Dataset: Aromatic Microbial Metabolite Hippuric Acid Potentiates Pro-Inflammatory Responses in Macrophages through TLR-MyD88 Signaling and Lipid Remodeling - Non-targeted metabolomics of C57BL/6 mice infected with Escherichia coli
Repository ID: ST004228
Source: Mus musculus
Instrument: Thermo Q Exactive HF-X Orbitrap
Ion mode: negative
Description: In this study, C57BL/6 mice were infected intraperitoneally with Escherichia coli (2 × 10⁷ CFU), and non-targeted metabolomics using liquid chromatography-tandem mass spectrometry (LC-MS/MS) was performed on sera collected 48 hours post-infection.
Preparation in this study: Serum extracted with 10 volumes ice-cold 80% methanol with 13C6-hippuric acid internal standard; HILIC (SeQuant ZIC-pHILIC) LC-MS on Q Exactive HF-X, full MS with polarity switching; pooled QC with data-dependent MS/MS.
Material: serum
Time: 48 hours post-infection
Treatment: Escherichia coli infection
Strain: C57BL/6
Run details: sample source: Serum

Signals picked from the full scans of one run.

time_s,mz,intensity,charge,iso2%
11,94.981,9.9e6,-,-
12,166.054,8.0e6,-,-
20,93.035,5.3e6,-,-
25,94.981,1.0e7,-,-
32,94.981,1.0e7,-,-
33,93.035,5.4e6,-,-
34,166.054,8.2e6,-,-
39,93.035,5.5e6,-,-
42,166.054,8.8e6,-,-
52,94.981,1.1e7,-,-
52,166.054,8.6e6,-,-
53,93.035,5.6e6,-,-
55,94.981,1.0e7,-,-
59,94.981,1.0e7,-,-
64,166.054,8.9e6,-,-
64,93.035,5.7e6,-,-
65,94.981,1.1e7,-,-
74,736.521,6.8e6,1,13
75,333.257,2.9e7,1,-
75,265.148,8.8e6,1,-
75,325.184,6.0e6,1,-
75,311.169,5.1e6,1,-
76,291.125,7.2e6,2,-
76,513.276,5.1e6,1,-
77,281.249,1.1e9,1,2
77,283.264,2.3e8,1,2
77,327.233,1.5e8,1,2
77,303.233,5.9e7,1,3
77,329.249,1.8e7,1,-
77,309.280,1.6e7,1,-
77,301.217,1.5e7,1,-
77,307.264,1.5e7,1,-
77,269.249,1.3e7,1,-
77,305.249,1.2e7,1,-
77,343.228,1.2e7,1,-
77,70.313,9.2e6,-,-
77,70.314,8.7e6,-,-
77,331.264,7.3e6,1,-
77,275.202,5.3e6,1,-
77,295.264,4.7e6,1,-
79,255.233,9.8e8,1,1
79,279.233,8.6e8,1,2
79,253.218,3.2e8,1,2
79,277.218,8.5e7,1,7
79,319.228,4.1e7,1,-
79,249.186,1.3e7,1,-
79,267.233,1.3e7,1,-
79,297.244,9.4e6,1,-
79,317.212,9.4e6,1,-
79,69.809,7.4e6,-,-
79,69.810,6.8e6,-,-
80,227.202,1.4e8,1,1
80,223.171,2.4e7,1,-
80,241.181,2.3e7,1,-
80,251.202,1.9e7,1,11
80,239.165,1.7e7,1,-
80,237.150,1.6e7,1,-
80,241.217,1.2e7,1,-
80,295.228,7.8e6,1,-
81,225.186,5.7e7,1,-
81,199.170,2.4e7,1,-
81,277.181,1.1e7,1,-
81,197.155,1.1e7,1,-
81,271.228,9.3e6,1,-
81,269.213,6.3e6,1,-
81,221.155,4.5e6,-,-
82,213.150,9.2e6,-,-
82,496.274,6.5e6,1,-
83,695.429,5.3e7,1,10
83,347.210,8.5e6,2,-
83,171.139,5.5e6,-,-
83,313.239,5.1e6,1,-
85,512.269,3.8e7,1,-
85,291.197,6.7e6,1,-
86,498.290,4.5e7,1,4
86,374.245,1.5e7,1,-
86,157.123,5.5e6,-,-
86,818.557,5.5e6,1,-
88,155.108,4.9e6,2,-
89,187.007,6.1e6,-,-
89,143.108,4.5e6,1,-
91,281.241,5.2e6,-,-
91,219.176,4.6e6,-,-
94,129.056,5.9e6,-,-
94,142.100,5.1e6,-,-
95,93.035,5.0e6,-,-
100,129.056,1.7e7,-,-
100,187.007,1.6e7,-,-
103,172.991,1.7e7,1,4
103,524.279,7.3e6,1,5
105,514.285,3.2e8,1,4
105,129.056,2.6e7,1,-
105,93.035,5.6e6,-,-
105,476.279,4.5e6,1,-
106,628.327,7.1e6,1,8
109,584.358,3.7e7,1,6
109,437.268,2.4e7,1,3
109,604.327,6.7e6,1,6
109,463.284,6.6e6,1,21
109,522.357,6.2e6,1,6
